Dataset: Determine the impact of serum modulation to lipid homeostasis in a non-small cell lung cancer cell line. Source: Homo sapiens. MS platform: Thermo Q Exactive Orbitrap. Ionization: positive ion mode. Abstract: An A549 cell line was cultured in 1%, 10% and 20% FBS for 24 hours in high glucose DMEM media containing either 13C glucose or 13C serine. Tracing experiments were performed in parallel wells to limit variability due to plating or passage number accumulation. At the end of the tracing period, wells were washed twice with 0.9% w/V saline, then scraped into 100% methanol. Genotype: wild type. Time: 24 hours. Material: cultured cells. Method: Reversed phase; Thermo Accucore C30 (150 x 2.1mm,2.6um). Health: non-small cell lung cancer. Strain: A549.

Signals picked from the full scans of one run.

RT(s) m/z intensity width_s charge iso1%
145 471.199 3.0e5 31 - -
145 315.120 2.6e5 24 - -
145 429.188 2.2e5 33 - -
145 267.159 2.2e5 26 - -
145 499.230 1.8e5 30 - -
145 513.210 1.8e5 41 - -
145 472.290 1.7e5 39 - -
145 253.143 1.6e5 31 - -
145 515.225 1.6e5 32 - -
145 439.209 1.5e5 28 - -
145 504.316 1.3e5 50 - -
145 481.220 1.3e5 27 - -
145 287.185 1.3e5 25 - -
145 237.148 1.3e5 40 - -
145 283.190 1.3e5 29 - -
145 508.311 1.3e5 43 - -
145 272.185 1.2e5 32 - -
145 462.306 1.2e5 45 - -
145 513.246 1.1e5 24 - -
146 385.162 4.4e5 30 - -
146 411.178 2.8e5 28 - -
146 458.274 1.7e5 37 - -
146 281.175 1.6e5 31 - -
146 384.150 1.3e5 25 - -
146 313.201 1.2e5 36 - -
147 406.243 4.7e5 44 - -
147 390.248 4.6e5 38 - -
147 457.183 3.6e5 30 - -
147 371.146 3.5e5 30 - -
147 439.173 2.7e5 30 - -
147 325.200 2.5e5 44 - -
147 374.253 2.3e5 38 - -
147 413.193 1.7e5 30 - -
147 360.238 5.4e5 37 - -
147 363.220 3.4e5 34 - -
147 325.140 1.9e5 28 - -
147 414.248 1.8e5 34 - -
147 329.195 1.6e5 34 - -
147 235.133 1.2e5 35 - -
148 329.136 1.5e5 31 - -
148 253.180 1.3e5 35 - -
148 546.327 1.2e5 44 - -
148 237.185 1.1e5 36 - -
148 378.248 2.9e5 43 - -
148 425.193 2.3e5 33 - -
148 358.134 1.4e5 22 - -
149 393.286 4.2e5 35 - -
149 416.264 3.4e5 38 - -
149 460.290 2.9e5 43 - -
149 304.212 2.6e5 33 - -
149 348.238 2.0e5 41 - -
149 473.178 1.7e5 31 - -
149 550.322 1.6e5 45 - -
149 377.262 1.5e5 32 - -
149 295.190 1.5e5 35 - -
149 532.311 1.5e5 46 - -
149 529.241 1.2e5 30 - -
149 309.206 1.2e5 45 - -
149 395.183 1.2e5 24 - -
149 379.215 3.1e5 35 - -
149 386.253 2.1e5 40 - -
149 318.227 1.7e5 39 - -
149 344.243 1.6e5 43 - -
149 339.157 1.2e5 26 - -
150 497.215 2.2e5 35 - -
150 342.227 1.5e5 34 - -
150 492.316 1.2e5 36 - -
151 311.185 2.3e5 27 - -
151 448.290 1.7e5 50 - -
151 313.163 1.6e5 4 - -
151 288.216 1.2e5 26 - -
151 283.154 2.0e5 12 - -
151 369.226 1.5e5 48 - -
151 271.190 1.2e5 28 - -
152 478.301 1.5e5 45 - -
152 444.295 1.2e5 47 - -
152 299.148 1.1e5 5 - -
152 476.285 4.9e5 44 - -
153 399.141 1.1e6 34 1 18
153 376.259 8.3e5 35 - -
153 492.280 4.2e5 53 - -
155 392.264 1.3e5 38 - -
155 362.253 1.6e5 47 - -
155 516.316 1.3e5 49 - -
157 388.269 1.6e5 48 - -
160 402.285 1.2e5 48 - -
161 332.243 1.3e5 47 - -
161 518.332 1.2e5 42 - -
164 275.277 3.4e5 35 - -
166 285.290 5.7e5 38 - -
170 343.295 3.7e5 36 - -
170 301.285 2.8e5 33 1 17
171 295.227 1.2e5 56 - -
171 230.248 4.4e5 38 1 15
171 240.232 3.6e5 36 1 15
178 305.303 9.9e5 50 1 10
209 313.321 1.2e5 41 - -
216 268.263 2.3e5 42 - -
217 267.172 3.4e5 44 - -
221 371.327 3.9e5 42 - -
226 399.251 1.6e5 48 - -
235 468.308 1.1e5 41 - -
247 258.279 1.5e5 41 - -
251 494.324 2.2e5 44 - -
251 247.227 1.7e5 43 - -
260 264.253 1.3e5 45 - -
263 522.319 1.2e5 42 - -
263 307.333 2.2e5 41 - -
269 289.323 3.2e5 42 - -
269 544.340 1.6e5 45 1 30
272 502.293 2.1e5 41 1 27
273 505.303 1.3e5 41 - -
280 572.334 1.5e5 44 - -
285 332.201 1.9e5 44 - -
285 353.130 1.3e5 41 1 22
286 488.359 2.9e5 46 - -
287 360.232 1.5e5 44 - -
290 487.355 1.1e6 46 - -
290 533.298 1.5e5 45 - -
295 530.288 2.9e5 44 - -
298 309.349 2.2e5 41 - -
298 445.308 1.4e5 44 - -
335 402.357 1.1e5 55 - -
354 502.316 1.2e5 54 - -
359 518.322 1.5e5 43 1 27
359 507.377 1.1e5 47 1 53
362 499.349 3.2e5 45 - -
364 524.334 1.3e5 48 - -
365 498.346 1.7e5 45 - -
380 360.362 6.3e5 57 1 25
384 525.365 2.2e5 60 - -
385 424.363 1.1e5 52 - -
390 523.359 3.9e5 53 - -
394 336.310 2.4e5 59 1 19
394 319.284 1.9e5 55 - -
394 380.337 1.4e5 44 - -
397 550.350 4.0e5 45 1 27
403 275.258 2.3e5 48 - -
408 292.284 2.4e5 43 - -
427 504.334 1.2e5 42 - -
428 480.345 1.4e5 44 1 24
447 482.360 1.5e5 41 - -
456 516.390 6.2e5 40 1 15
462 510.355 2.7e5 45 1 22
465 330.246 3.6e5 41 1 17
465 358.367 1.8e5 49 - -
483 473.339 4.3e5 37 - -
485 312.362 1.6e5 42 - -
536 430.389 2.8e5 48 - -
541 353.341 1.5e5 41 - -
542 270.315 5.9e5 34 1 18
556 650.438 1.4e5 43 - -
573 527.380 2.0e5 30 1 23
573 546.353 3.2e5 33 - -
577 526.377 3.9e5 32 - -
591 550.386 1.3e5 36 - -
613 311.294 1.2e5 45 - -
614 364.341 1.2e5 32 - -
627 320.315 1.2e5 26 1 21
644 628.194 2.3e5 36 1 45
658 431.384 3.9e5 23 - -
658 386.326 1.3e5 24 - -
658 408.308 4.4e5 25 - -
658 244.190 2.3e5 25 - -
659 226.180 2.2e5 25 1 13
659 508.376 1.7e5 29 - -
659 209.153 1.6e5 26 - -
661 424.282 1.6e5 24 1 25
664 228.195 2.3e5 27 - -
685 601.438 1.3e5 20 - -
689 554.462 1.2e5 22 - -
690 341.396 1.6e5 23 - -
692 579.425 1.2e5 20 2 71
693 340.393 6.6e5 25 - -
693 538.386 1.6e5 26 - -
696 358.277 2.1e5 26 - -
696 510.436 1.1e5 25 - -
699 557.413 1.3e5 20 - -
706 284.294 8.4e5 21 1 20
706 501.371 4.0e5 19 1 29
706 298.310 1.9e5 19 - -
710 228.195 4.4e5 21 - -
710 408.308 3.9e5 19 1 22
710 424.282 1.5e5 19 - -
711 431.384 4.3e5 17 1 20
711 244.190 4.2e5 19 - -
711 386.326 1.6e5 19 - -
711 226.180 1.3e5 20 - -
711 250.177 1.1e5 19 - -
714 540.325 1.4e5 19 - -
716 523.299 4.5e5 20 1 43
716 491.373 1.2e5 28 - -
728 297.278 1.7e5 19 - -
736 329.156 1.4e5 331 - -
738 412.414 1.7e5 16 1 29
739 395.388 3.3e5 17 1 27
747 295.299 1.8e5 13 - -
751 284.294 1.7e5 18 1 19
754 298.310 1.3e5 16 1 22
755 393.297 1.3e5 49 - -
759 447.380 1.1e5 13 1 26
760 628.194 8.8e5 135 1 45
763 310.310 1.3e5 15 - -
767 555.176 2.0e5 449 - -
768 630.191 2.4e5 130 - -
771 556.172 1.3e5 317 - -
774 826.618 3.8e5 10 1 58
774 431.237 2.9e5 17 - -
774 465.429 1.7e5 16 1 35
775 454.292 8.9e5 14 1 25
775 279.158 5.4e5 17 - -
775 422.325 2.2e5 16 - -
775 438.348 1.7e5 17 - -
775 482.456 1.5e5 16 - -
775 431.246 1.4e5 16 - -
775 1193.818 3.1e5 9 1 69
775 492.403 1.1e5 11 - -
776 547.360 1.9e5 19 - -
776 408.310 1.4e5 12 - -
776 435.321 1.2e5 16 - -
777 806.551 2.6e5 12 - -
777 210.084 2.1e5 14 - -
777 248.058 1.3e5 383 - -
777 430.243 1.1e6 17 - -
777 464.372 1.3e5 16 - -
780 552.402 3.0e5 16 1 35
784 298.310 3.6e5 17 1 20
788 311.294 3.3e5 13 - -
789 388.342 3.1e5 71 1 23
791 371.101 6.7e5 437 - -
791 371.315 5.2e5 190 - -
791 554.176 5.2e5 491 - -
791 341.304 1.3e5 50 - -
791 393.297 3.1e5 60 - -
791 336.326 1.4e5 132 1 26
796 747.534 1.6e5 11 2 75
796 369.351 1.5e5 12 1 26
797 312.326 4.2e5 13 - -
797 725.519 2.1e5 10 2 82
802 703.507 2.8e5 11 2 78
805 682.497 1.2e5 8 - -
806 681.494 3.3e5 10 2 77
809 659.481 3.1e5 11 - -
811 659.982 2.5e5 10 - -
811 538.145 1.8e5 106 - -
812 637.468 3.4e5 10 2 76
813 704.211 4.5e5 36 - -
813 401.341 1.4e5 13 1 29
814 703.213 6.1e5 52 - -
816 702.213 1.1e6 46 - -
816 615.455 3.4e5 10 2 74
820 313.321 2.6e5 12 - -
820 312.326 2.1e5 14 1 20
821 593.441 3.3e5 10 2 62
824 571.929 1.5e5 10 2 37
824 705.211 1.7e5 45 - -
825 571.427 2.4e5 10 - -
830 549.416 2.4e5 11 2 62
833 527.402 1.5e5 9 - -
838 726.506 1.6e5 12 1 48
842 441.334 2.0e5 10 - -
847 538.423 1.4e5 14 1 35
849 494.360 2.3e5 11 - -
853 342.336 1.3e5 90 - -
860 315.336 1.1e5 9 - -
862 357.383 2.6e5 9 1 23
862 623.644 1.9e5 7 1 39
862 334.307 4.3e5 9 1 18
863 749.543 3.4e5 9 1 36
864 454.461 3.3e5 9 1 30
865 437.435 4.8e5 9 1 26
865 596.222 1.6e5 53 1 44
865 425.446 1.2e5 11 1 31
865 459.416 1.2e5 11 1 25
870 652.490 1.4e5 12 1 35
874 552.196 1.5e5 39 1 34
877 752.521 2.4e5 10 1 42
877 489.427 1.7e5 11 - -
878 484.472 1.8e5 9 1 33
881 524.503 2.0e5 9 1 38
881 507.477 1.5e5 11 1 40
886 623.385 2.8e5 7 1 40
887 678.506 4.9e5 25 1 37
887 640.412 1.8e5 7 1 47
887 614.160 1.5e5 45 - -
890 776.296 8.1e5 7 1 28
890 758.285 6.6e5 8 1 31
890 798.278 4.2e5 8 1 28
890 793.322 2.6e5 8 1 29
890 780.229 1.1e5 18 1 41
890 821.355 1.1e5 7 - -
891 383.399 3.6e5 45 - -
891 746.519 1.1e5 120 - -
891 355.368 6.4e5 50 - -
891 321.315 4.1e5 45 - -
892 675.675 4.5e5 33 1 50
892 791.306 4.1e5 7 1 28
892 819.338 1.3e5 9 1 49
892 612.163 5.3e5 46 - -
892 796.262 4.2e5 9 1 27
892 779.230 2.9e5 22 - -
892 697.657 1.7e5 12 1 54
892 329.156 1.5e5 252 - -
894 376.297 1.6e5 54 - -
895 731.531 1.7e5 14 - -
897 441.297 2.7e5 88 1 31
897 613.163 2.4e5 48 - -
901 488.394 1.6e5 19 - -
904 887.553 5.5e5 8 1 46
904 889.498 4.4e5 10 1 57
904 895.518 3.2e5 8 1 47
904 917.501 1.7e5 7 1 50
904 867.516 1.6e5 8 1 51
904 873.537 1.1e5 6 1 45
904 419.315 5.8e5 69 1 26
904 385.273 5.3e5 8 1 25
904 388.283 3.1e5 8 1 25
904 673.527 3.0e5 9 1 40
904 911.479 2.1e5 10 1 64
904 356.371 1.4e5 45 - -
905 705.525 1.6e5 13 - -
907 433.331 1.8e5 40 1 27
908 704.522 3.8e5 14 - -
908 647.421 3.3e5 6 1 43
915 682.459 2.0e5 7 1 39
917 665.432 1.2e5 6 1 38
918 325.125 1.0e6 261 - -
918 589.225 5.8e5 5 1 26
918 397.146 4.0e5 188 - -
918 860.543 1.2e5 8 1 49
922 582.544 1.5e5 25 1 39
925 886.558 2.9e5 6 1 50
925 892.579 1.8e5 6 1 50
928 692.521 1.4e5 18 1 42
930 730.538 1.3e5 10 1 43
931 796.262 1.2e5 6 1 38
931 791.307 2.6e5 6 1 33
932 758.284 1.2e5 5 1 30
933 670.241 2.0e5 22 1 48
934 661.526 1.6e5 8 - -
937 649.400 2.8e5 6 1 42
937 666.427 2.7e5 6 1 42
940 779.589 2.6e5 8 1 46
940 485.360 1.2e5 8 1 38
941 696.474 9.7e5 11 1 43
941 463.378 2.0e5 7 1 27
941 776.579 1.4e5 9 1 63
941 739.505 1.2e5 6 1 38
943 791.307 4.1e5 6 1 27
943 687.182 3.5e5 28 - -
943 774.280 1.8e5 7 1 30
943 796.263 1.1e5 6 - -
944 852.553 1.6e5 8 1 50
945 854.247 2.2e5 12 - -
945 626.215 2.0e5 20 - -
946 688.179 2.4e5 22 - -
946 758.285 1.5e5 6 1 35
946 793.322 1.5e5 6 1 33
946 876.289 1.4e5 7 1 36
947 686.182 7.0e5 27 - -
947 886.559 2.6e5 7 1 52
947 724.505 1.8e5 12 - -
947 892.578 1.7e5 6 1 49
947 701.429 2.7e5 12 1 46
948 719.568 1.1e5 11 1 48
949 874.273 2.5e5 8 1 42
951 649.401 3.7e5 6 1 42
951 477.466 1.2e5 8 1 34
951 752.522 1.7e5 11 1 55
951 755.531 1.3e5 12 1 58
957 496.508 4.5e5 8 1 35
957 479.482 4.4e5 8 1 31
957 823.297 2.5e5 14 1 39
957 828.252 1.2e5 12 - -
958 796.262 1.1e5 5 - -
958 774.280 2.8e5 5 1 32
959 683.532 7.3e5 9 1 56
959 791.307 5.8e5 6 1 32
959 688.548 4.2e5 10 1 70
959 686.542 3.2e5 10 1 71
959 702.504 2.5e5 22 1 44
959 693.565 2.5e5 11 1 68
959 750.563 2.3e5 11 1 44
960 691.558 3.5e5 11 - -
960 717.553 3.3e5 7 1 42
960 692.562 3.1e5 10 - -
960 647.422 5.3e5 6 1 42
961 758.285 1.5e5 6 1 29
962 828.553 2.0e5 11 1 51
962 793.323 1.3e5 6 1 35
963 566.455 3.0e5 11 - -
963 447.346 1.7e5 41 - -
964 566.552 2.3e5 8 1 35
964 531.474 2.1e5 8 - -
964 549.524 1.3e5 11 - -
966 526.519 2.9e5 8 - -
966 509.492 1.2e5 8 1 33
967 662.511 1.4e5 20 - -
967 780.538 3.9e5 13 - -
967 784.553 1.2e5 12 - -
